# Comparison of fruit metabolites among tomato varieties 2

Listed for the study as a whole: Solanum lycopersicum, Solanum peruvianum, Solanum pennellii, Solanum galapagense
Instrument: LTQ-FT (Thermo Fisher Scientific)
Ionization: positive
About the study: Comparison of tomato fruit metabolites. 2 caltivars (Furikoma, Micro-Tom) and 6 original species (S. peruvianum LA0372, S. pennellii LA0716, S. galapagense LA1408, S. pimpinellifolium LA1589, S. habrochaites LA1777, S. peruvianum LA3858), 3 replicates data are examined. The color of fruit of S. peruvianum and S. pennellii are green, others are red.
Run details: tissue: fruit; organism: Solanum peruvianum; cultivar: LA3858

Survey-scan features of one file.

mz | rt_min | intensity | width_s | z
309.999 | 0.09 | 3.4e5 | 8 | -
235.181 | 0.11 | 2.5e5 | 11 | -
308.002 | 0.26 | 4.6e5 | 11 | -
810.425 | 0.34 | 5.8e5 | 6 | -
311.997 | 0.34 | 1.2e5 | 9 | -
610.290 | 0.44 | 3.1e5 | 12 | -
311.997 | 0.44 | 1.3e5 | 6 | -
308.001 | 0.62 | 4.7e5 | 25 | 1
235.181 | 0.80 | 2.3e5 | 11 | -
310.000 | 1.01 | 3.4e5 | 8 | -
308.001 | 1.08 | 4.7e5 | 37 | -
311.996 | 1.29 | 1.2e5 | 9 | -
309.998 | 1.34 | 4.2e5 | 29 | -
235.181 | 1.37 | 2.6e5 | 12 | -
609.288 | 1.52 | 9.3e5 | 9 | 1
308.003 | 1.52 | 4.0e5 | 6 | -
310.000 | 1.52 | 3.8e5 | 9 | -
235.182 | 1.52 | 2.1e5 | 9 | -
308.001 | 1.57 | 5.1e5 | 38 | -
810.418 | 1.75 | 1.5e6 | 90 | 2
308.001 | 1.75 | 8.6e5 | 23 | 1
610.286 | 1.75 | 6.1e5 | 63 | -
235.181 | 1.75 | 3.5e5 | 37 | 1
311.996 | 1.75 | 2.3e5 | 32 | 1
810.899 | 1.75 | 1.1e5 | 87 | -
308.001 | 2.08 | 4.1e5 | 11 | -
309.998 | 2.11 | 3.9e5 | 15 | -
235.181 | 2.13 | 2.4e5 | 6 | -
311.995 | 2.18 | 1.3e5 | 17 | -
308.001 | 2.31 | 4.5e5 | 28 | 1
309.998 | 2.46 | 4.4e5 | 22 | 1
235.181 | 2.46 | 2.5e5 | 17 | -
235.181 | 2.72 | 2.3e5 | 9 | -
308.001 | 2.80 | 5.0e5 | 32 | -
309.998 | 2.80 | 4.1e5 | 12 | 1
311.997 | 2.90 | 1.3e5 | 12 | -
308.001 | 2.95 | 7.3e5 | 11 | 1
235.181 | 2.95 | 3.2e5 | 20 | 1
311.995 | 2.95 | 2.1e5 | 9 | -
811.924 | 2.95 | 1.9e5 | 11 | -
611.292 | 2.95 | 1.3e5 | 12 | -
310.000 | 3.05 | 3.4e5 | 8 | -
811.431 | 3.05 | 2.6e5 | 9 | -
235.182 | 3.05 | 1.7e5 | 6 | -
308.002 | 3.15 | 5.7e5 | 9 | 1
235.181 | 3.25 | 2.3e5 | 6 | -
308.001 | 3.33 | 4.8e5 | 9 | -
235.181 | 3.38 | 2.1e5 | 6 | -
308.001 | 3.46 | 4.3e5 | 29 | -
235.181 | 3.49 | 2.1e5 | 8 | -
235.181 | 3.79 | 2.3e5 | 15 | -
311.996 | 3.90 | 1.1e5 | 8 | 1
308.001 | 3.97 | 4.4e5 | 19 | -
235.181 | 4.02 | 2.1e5 | 8 | -
235.181 | 4.20 | 2.5e5 | 25 | -
308.001 | 4.26 | 4.5e5 | 14 | -
235.181 | 4.28 | 2.5e5 | 11 | 1
609.287 | 4.38 | 8.8e5 | 8 | -
310.000 | 4.38 | 3.8e5 | 6 | -
235.182 | 4.38 | 2.1e5 | 6 | -
311.997 | 4.38 | 1.2e5 | 12 | 1
235.181 | 4.43 | 2.8e5 | 14 | -
308.001 | 4.54 | 5.5e5 | 19 | -
309.998 | 4.54 | 4.6e5 | 47 | 1
235.181 | 4.77 | 2.5e5 | 6 | -
235.181 | 4.88 | 2.2e5 | 7 | -
235.181 | 4.94 | 2.6e5 | 52 | -
308.001 | 5.10 | 5.8e5 | 15 | 1
235.181 | 5.10 | 3.1e5 | 11 | 1
810.396 | 5.10 | 1.1e5 | 70 | 1
610.291 | 5.18 | 2.9e5 | 10 | -
308.001 | 5.26 | 4.6e5 | 41 | 1
311.996 | 5.67 | 1.0e5 | 10 | -
235.181 | 5.75 | 2.2e5 | 10 | 1
235.181 | 5.80 | 2.6e5 | 32 | 1
308.002 | 5.88 | 4.1e5 | 8 | 1
308.001 | 6.10 | 4.2e5 | 10 | 1
235.181 | 6.10 | 2.4e5 | 13 | 1
235.182 | 6.15 | 6.4e5 | 12 | 1
810.942 | 6.15 | 5.7e5 | 13 | -
381.079 | 6.27 | 2.1e5 | 12 | -
376.038 | 6.35 | 2.2e5 | 18 | -
810.415 | 6.35 | 1.3e5 | 13 | 2
476.161 | 6.38 | 1.2e5 | 17 | 1
723.195 | 6.40 | 1.7e5 | 9 | 1
235.180 | 6.43 | 2.1e5 | 29 | -
360.150 | 6.43 | 1.5e5 | 17 | -
269.087 | 6.43 | 1.4e5 | 7 | -
505.176 | 6.49 | 1.1e5 | 19 | 1
1027.355 | 6.52 | 1.9e5 | 19 | -
649.218 | 6.52 | 1.9e5 | 12 | 1
487.166 | 6.52 | 1.2e5 | 15 | 1
286.092 | 6.54 | 4.5e5 | 8 | 1
343.123 | 6.54 | 3.4e5 | 15 | 1
685.239 | 6.54 | 3.1e5 | 21 | 1
360.150 | 6.54 | 2.1e5 | 31 | 1
138.055 | 6.66 | 1.2e5 | 7 | -
677.180 | 6.69 | 2.9e5 | 9 | 1
335.064 | 6.69 | 2.5e5 | 9 | -
702.266 | 6.69 | 1.0e5 | 16 | 1
381.079 | 6.75 | 1.9e5 | 16 | -
571.234 | 6.86 | 3.5e5 | 8 | 1
235.181 | 6.86 | 1.9e5 | 14 | -
263.016 | 6.89 | 1.2e5 | 7 | -
244.093 | 6.95 | 1.1e6 | 7 | -
348.070 | 6.97 | 1.9e6 | 7 | -
171.113 | 6.97 | 4.4e5 | 5 | -
452.175 | 6.97 | 3.2e5 | 5 | -
645.184 | 6.97 | 1.9e5 | 5 | -
630.179 | 7.00 | 3.1e5 | 7 | -
307.083 | 7.00 | 1.5e5 | 7 | -
440.175 | 7.00 | 1.3e5 | 5 | -
308.091 | 7.03 | 1.5e6 | 7 | -
268.104 | 7.11 | 3.3e5 | 8 | 1
235.180 | 7.50 | 2.0e5 | 42 | -
609.280 | 7.52 | 4.2e5 | 717 | 1
380.032 | 7.66 | 9.9e4 | 194 | -
235.181 | 7.77 | 2.0e5 | 6 | -
235.180 | 7.85 | 1.8e5 | 13 | -
235.180 | 7.98 | 1.9e5 | 24 | -
230.990 | 8.09 | 1.2e5 | 9 | -
210.061 | 8.09 | 1.1e5 | 5 | -
210.061 | 8.18 | 1.1e5 | 31 | -
234.061 | 8.27 | 1.4e5 | 22 | 1
230.990 | 8.32 | 1.1e5 | 15 | -
235.180 | 8.50 | 1.6e5 | 19 | 1
235.180 | 8.69 | 1.8e5 | 23 | 1
235.181 | 8.80 | 1.9e5 | 7 | -
235.180 | 8.97 | 1.8e5 | 10 | 1
235.180 | 9.28 | 1.9e5 | 30 | -
235.181 | 9.59 | 1.7e5 | 7 | -
810.413 | 9.73 | 2.0e5 | 93 | 2
244.093 | 9.87 | 1.2e5 | 8 | -
348.070 | 9.95 | 1.2e6 | 5 | -
235.180 | 9.95 | 2.1e5 | 69 | 1
308.091 | 9.98 | 1.9e6 | 7 | -
500.118 | 9.98 | 1.5e5 | 5 | -
235.181 | 10.01 | 1.6e5 | 9 | 1
210.061 | 10.10 | 1.3e5 | 17 | -
234.061 | 10.13 | 3.2e5 | 13 | 1
193.034 | 10.13 | 1.4e5 | 11 | -
385.061 | 10.16 | 1.2e5 | 11 | 1
235.180 | 10.82 | 1.9e5 | 23 | -
810.414 | 11.12 | 2.2e5 | 553 | 2
235.180 | 11.12 | 2.0e5 | 13 | 1
307.083 | 11.17 | 3.9e5 | 13 | 2
235.180 | 11.25 | 1.9e5 | 28 | 1
307.084 | 11.31 | 1.2e5 | 7 | -
286.103 | 11.67 | 2.0e5 | 7 | -
286.103 | 11.73 | 5.7e5 | 7 | -
245.077 | 11.73 | 4.5e5 | 7 | 1
432.124 | 11.76 | 1.0e5 | 9 | -
284.099 | 11.87 | 2.2e5 | 13 | 1
235.180 | 11.90 | 1.8e5 | 23 | 1
188.055 | 12.03 | 1.7e5 | 11 | -
455.151 | 12.13 | 2.9e5 | 8 | 1
235.180 | 12.13 | 1.9e5 | 21 | -
268.103 | 12.16 | 8.8e6 | 7 | 1
339.155 | 12.16 | 4.1e5 | 7 | -
551.194 | 12.16 | 2.4e5 | 7 | -
309.130 | 12.16 | 1.7e5 | 7 | -
269.101 | 12.16 | 1.4e5 | 7 | -
179.118 | 12.19 | 2.4e5 | 7 | -
173.128 | 12.19 | 1.9e5 | 7 | -
268.107 | 12.19 | 1.1e5 | 9 | -
268.104 | 12.22 | 1.5e6 | 7 | -
138.091 | 12.22 | 1.1e5 | 5 | -
179.118 | 12.28 | 5.8e5 | 7 | 1
235.181 | 12.36 | 1.7e5 | 6 | 1
284.098 | 12.41 | 1.8e6 | 7 | 1
567.190 | 12.44 | 5.3e5 | 5 | -
284.098 | 12.47 | 3.9e6 | 7 | 1
235.180 | 12.47 | 2.2e5 | 15 | 1
253.128 | 12.55 | 1.5e5 | 5 | 1
253.128 | 12.58 | 2.0e5 | 5 | 1
277.092 | 12.78 | 1.4e5 | 7 | -
277.092 | 12.95 | 4.6e5 | 9 | 1
235.181 | 13.04 | 2.1e5 | 7 | -
235.180 | 13.09 | 2.3e5 | 36 | -
342.141 | 13.15 | 1.8e5 | 8 | 1
235.181 | 13.35 | 2.3e5 | 9 | 1
235.181 | 13.44 | 2.1e5 | 7 | 1
235.180 | 13.53 | 2.4e5 | 23 | -
235.181 | 13.81 | 2.4e5 | 7 | 1
235.180 | 14.05 | 2.6e5 | 18 | -
235.181 | 14.11 | 2.3e5 | 7 | -
166.086 | 14.14 | 1.8e5 | 5 | -
547.248 | 14.19 | 1.5e5 | 7 | -
207.112 | 14.25 | 1.6e6 | 8 | 1
166.086 | 14.25 | 1.0e6 | 8 | 1
207.113 | 14.30 | 6.3e5 | 7 | -
266.162 | 14.58 | 2.6e5 | 13 | 2
235.180 | 14.65 | 2.8e5 | 23 | -
361.113 | 14.65 | 1.4e5 | 10 | 1
524.197 | 14.74 | 9.9e4 | 9 | 1
235.180 | 14.83 | 2.7e5 | 23 | 1
291.107 | 15.00 | 1.5e5 | 5 | 1
810.222 | 15.03 | 2.4e5 | 9 | 1
380.032 | 15.12 | 9.9e4 | 38 | -
235.180 | 15.22 | 2.8e5 | 17 | -
342.155 | 15.48 | 1.0e5 | 8 | -
235.180 | 15.64 | 3.0e5 | 27 | -
487.166 | 15.64 | 1.1e5 | 10 | -
660.170 | 15.77 | 1.6e5 | 9 | 1
413.141 | 15.83 | 1.0e5 | 7 | -
1026.628 | 15.93 | 1.5e5 | 10 | 2
1026.379 | 15.93 | 1.2e5 | 10 | 2
235.180 | 15.97 | 2.8e5 | 18 | 1
435.838 | 16.03 | 1.2e5 | 10 | 3
235.181 | 16.27 | 2.9e5 | 11 | -
246.124 | 16.39 | 2.4e5 | 5 | 1
205.097 | 16.42 | 5.3e5 | 9 | 1
246.124 | 16.42 | 2.7e5 | 5 | 1
615.276 | 16.42 | 1.3e5 | 7 | -
549.208 | 16.42 | 1.1e5 | 7 | -
235.180 | 16.45 | 3.1e5 | 30 | 1
649.297 | 16.45 | 1.2e5 | 7 | -
445.207 | 16.48 | 2.7e5 | 7 | 1
205.097 | 16.48 | 1.4e5 | 9 | -
444.150 | 16.48 | 1.1e5 | 7 | -
380.032 | 16.48 | 1.0e5 | 19 | -
235.181 | 16.51 | 3.1e5 | 7 | -
376.038 | 16.54 | 3.6e5 | 609 | 1
365.144 | 16.54 | 1.4e5 | 7 | -
341.123 | 16.57 | 1.3e5 | 9 | -
207.149 | 16.63 | 2.0e6 | 9 | 1
208.152 | 16.65 | 2.5e5 | 7 | -
207.149 | 16.68 | 2.0e6 | 7 | 1
431.117 | 16.68 | 1.2e5 | 5 | -
235.181 | 16.74 | 2.9e5 | 6 | -
609.239 | 16.74 | 1.7e5 | 6 | 1
602.128 | 16.76 | 4.3e5 | 7 | 1
235.180 | 16.81 | 2.7e5 | 9 | -
204.087 | 16.81 | 1.5e5 | 7 | -
177.167 | 16.84 | 6.8e5 | 7 | -
177.167 | 16.86 | 9.5e5 | 9 | -
353.327 | 16.86 | 3.1e5 | 6 | -
204.086 | 16.86 | 1.5e5 | 6 | -
235.180 | 16.93 | 3.1e5 | 20 | 1
307.176 | 16.99 | 6.1e5 | 7 | 1
376.039 | 16.99 | 2.9e5 | 7 | -
689.229 | 17.01 | 2.2e5 | 7 | -
500.720 | 17.12 | 4.5e5 | 8 | 2
549.254 | 17.15 | 3.1e5 | 7 | 1
345.118 | 17.21 | 6.6e5 | 7 | 1
500.720 | 17.30 | 2.3e5 | 7 | 2
408.180 | 17.30 | 2.0e5 | 7 | 1
343.102 | 17.33 | 1.8e5 | 12 | 1
378.035 | 17.36 | 3.7e5 | 634 | -
376.038 | 17.36 | 3.6e5 | 26 | -
235.181 | 17.42 | 2.8e5 | 10 | 1
406.164 | 17.48 | 1.6e5 | 14 | -
487.193 | 17.56 | 3.0e5 | 7 | 1
579.228 | 17.59 | 1.4e5 | 7 | -
486.161 | 17.62 | 1.6e5 | 9 | -
235.181 | 17.65 | 3.3e5 | 7 | -
406.164 | 17.71 | 2.2e5 | 16 | 1
488.177 | 17.71 | 1.1e5 | 9 | -
355.102 | 17.85 | 3.9e5 | 10 | 1
378.035 | 17.85 | 3.5e5 | 18 | 1
376.038 | 17.85 | 3.5e5 | 27 | -
335.134 | 17.87 | 1.1e5 | 8 | 1
307.176 | 17.96 | 2.8e5 | 5 | -
857.418 | 17.96 | 1.2e5 | 9 | 1
307.177 | 17.99 | 2.4e5 | 6 | -
235.181 | 18.02 | 3.3e5 | 42 | 1
934.502 | 18.02 | 2.8e5 | 7 | -
470.166 | 18.08 | 1.2e5 | 8 | -
533.776 | 18.12 | 4.1e5 | 8 | 2
610.396 | 18.12 | 3.6e5 | 8 | 1
542.290 | 18.12 | 1.0e5 | 6 | -
1066.546 | 18.15 | 2.6e5 | 8 | 1
376.038 | 18.19 | 3.7e5 | 59 | 1
380.033 | 18.19 | 9.9e4 | 19 | -
235.181 | 18.22 | 3.5e5 | 19 | -
478.172 | 18.37 | 1.1e5 | 7 | -
635.809 | 18.43 | 6.3e5 | 8 | 2
814.462 | 18.43 | 5.8e5 | 8 | 1
1270.619 | 18.43 | 2.4e5 | 8 | -
540.766 | 18.47 | 1.1e5 | 6 | -
235.181 | 18.51 | 3.2e5 | 23 | -
325.140 | 18.57 | 1.1e5 | 7 | -
445.135 | 18.60 | 4.7e5 | 11 | 1
387.202 | 18.66 | 3.2e5 | 11 | 1
540.765 | 18.75 | 6.4e5 | 7 | 2
624.376 | 18.75 | 5.5e5 | 7 | 1
1080.527 | 18.75 | 3.9e5 | 7 | 1
462.177 | 18.75 | 1.7e5 | 9 | 1
711.363 | 18.75 | 1.0e5 | 11 | 1
533.776 | 18.78 | 2.0e5 | 7 | 2
1066.548 | 18.78 | 1.8e5 | 7 | 1
610.398 | 18.78 | 1.7e5 | 7 | 1
457.156 | 18.78 | 1.2e5 | 9 | -
562.779 | 18.81 | 1.3e5 | 7 | -
536.228 | 18.87 | 2.8e5 | 10 | 1
470.166 | 18.89 | 1.8e5 | 8 | -
348.689 | 18.99 | 5.1e5 | 10 | -
492.189 | 18.99 | 2.3e5 | 7 | 1
695.365 | 19.01 | 2.5e7 | 7 | 1
695.351 | 19.01 | 3.6e6 | 7 | 1
743.210 | 19.06 | 3.7e5 | 6 | -
562.781 | 19.06 | 3.4e5 | 5 | 2
1124.563 | 19.06 | 2.8e5 | 6 | 1
668.406 | 19.06 | 2.0e5 | 7 | -
635.811 | 19.09 | 1.4e5 | 9 | -
814.465 | 19.09 | 1.3e5 | 7 | -
549.772 | 19.12 | 4.0e5 | 7 | 2
642.389 | 19.12 | 2.4e5 | 9 | 1
1098.543 | 19.12 | 1.3e5 | 7 | 1
723.826 | 19.24 | 9.1e5 | 10 | 2
533.777 | 19.24 | 2.5e5 | 10 | 2
1066.551 | 19.24 | 2.0e5 | 8 | 1
610.399 | 19.24 | 1.9e5 | 8 | 1
990.495 | 19.27 | 7.7e5 | 10 | 1
1446.658 | 19.27 | 5.0e5 | 8 | 1
235.181 | 19.27 | 4.0e5 | 52 | 1
376.039 | 19.27 | 3.5e5 | 22 | 1
609.286 | 19.27 | 3.2e5 | 53 | 1
1447.160 | 19.27 | 2.2e5 | 6 | 2
1446.575 | 19.27 | 1.3e5 | 6 | 1
515.205 | 19.30 | 1.6e5 | 6 | -
1285.103 | 19.44 | 9.7e5 | 7 | 2
376.040 | 19.44 | 3.1e5 | 40 | -
1284.534 | 19.44 | 1.8e5 | 7 | -
856.731 | 19.44 | 1.6e5 | 7 | 3
561.774 | 19.44 | 1.4e5 | 9 | -
1285.036 | 19.44 | 1.2e5 | 9 | -
533.261 | 19.47 | 1.8e5 | 7 | -
445.137 | 19.50 | 2.2e5 | 9 | -
814.464 | 19.53 | 1.1e6 | 7 | 1
635.810 | 19.53 | 1.0e6 | 7 | 2
1270.625 | 19.53 | 1.0e6 | 9 | 1
1277.613 | 19.53 | 5.2e5 | 7 | 2
457.158 | 19.53 | 3.0e5 | 15 | -
1270.553 | 19.53 | 2.0e5 | 7 | -
554.783 | 19.53 | 1.5e5 | 6 | -
852.076 | 19.53 | 1.3e5 | 7 | 3
464.209 | 19.59 | 1.2e5 | 7 | -
610.291 | 19.65 | 1.0e5 | 70 | -
553.774 | 19.68 | 2.0e5 | 11 | -
650.395 | 19.68 | 2.0e5 | 9 | -
1284.599 | 19.72 | 5.9e6 | 7 | 1
1285.101 | 19.72 | 4.2e6 | 7 | 2
828.442 | 19.72 | 2.3e6 | 11 | 1
642.801 | 19.72 | 1.9e6 | 11 | 2
235.181 | 19.72 | 3.9e5 | 17 | -
856.732 | 19.72 | 3.2e5 | 7 | 3
666.390 | 19.72 | 2.3e5 | 13 | 1
1286.044 | 19.72 | 1.4e5 | 9 | 2
1284.860 | 19.72 | 1.4e5 | 7 | -
142.098 | 19.72 | 1.3e5 | 7 | -
562.274 | 19.72 | 1.2e5 | 9 | -
651.315 | 19.72 | 1.0e5 | 17 | 2
534.787 | 19.78 | 2.5e6 | 8 | 2
612.414 | 19.78 | 1.4e6 | 8 | -
1068.572 | 19.78 | 1.0e6 | 8 | -
543.299 | 19.78 | 6.1e5 | 6 | -
595.408 | 19.78 | 1.5e5 | 6 | -
1204.578 | 19.78 | 1.4e5 | 12 | 2
295.103 | 19.78 | 1.2e5 | 16 | -
592.389 | 19.81 | 1.3e5 | 6 | -
562.783 | 19.85 | 4.2e5 | 19 | 2
1124.566 | 19.85 | 3.2e5 | 21 | 1
668.408 | 19.85 | 3.0e5 | 10 | 1
525.779 | 19.85 | 2.4e5 | 8 | -
570.780 | 19.88 | 1.6e6 | 8 | 2
594.407 | 19.88 | 1.0e6 | 10 | 1
684.403 | 19.88 | 8.7e5 | 8 | -
1050.570 | 19.88 | 4.6e5 | 8 | -
464.210 | 19.88 | 3.0e5 | 8 | -
730.710 | 19.88 | 1.6e5 | 12 | -
554.784 | 19.92 | 4.2e6 | 8 | 2
652.412 | 19.92 | 3.2e6 | 10 | 1
1108.574 | 19.92 | 2.5e6 | 8 | 1
525.783 | 19.92 | 1.0e6 | 10 | -
457.159 | 19.92 | 9.3e5 | 28 | -
750.380 | 19.92 | 5.5e5 | 8 | -
555.278 | 19.92 | 2.5e5 | 8 | 2
490.358 | 19.92 | 2.3e5 | 6 | -
1125.076 | 19.92 | 1.5e5 | 8 | 2
295.104 | 19.92 | 1.4e5 | 17 | -
976.526 | 19.95 | 1.7e6 | 8 | 1
563.299 | 19.95 | 3.2e5 | 8 | 2
725.377 | 19.98 | 1.5e5 | 6 | 3
533.777 | 20.01 | 3.0e6 | 7 | 2
610.400 | 20.01 | 1.7e6 | 7 | 1
1066.559 | 20.01 | 5.9e5 | 7 | -
235.181 | 20.01 | 3.0e5 | 16 | -
534.295 | 20.07 | 4.2e5 | 7 | 2
594.395 | 20.07 | 2.3e5 | 13 | 1
1050.561 | 20.10 | 5.5e6 | 9 | 1
525.780 | 20.10 | 4.6e6 | 9 | 2
594.404 | 20.10 | 4.2e6 | 9 | 1
611.165 | 20.10 | 1.6e6 | 9 | 1
700.709 | 20.10 | 8.9e5 | 7 | 3
1051.069 | 20.10 | 6.7e5 | 7 | -
525.771 | 20.10 | 6.4e5 | 9 | -
432.351 | 20.10 | 4.2e5 | 7 | -
756.465 | 20.10 | 2.1e5 | 9 | -
888.510 | 20.10 | 2.1e5 | 7 | -
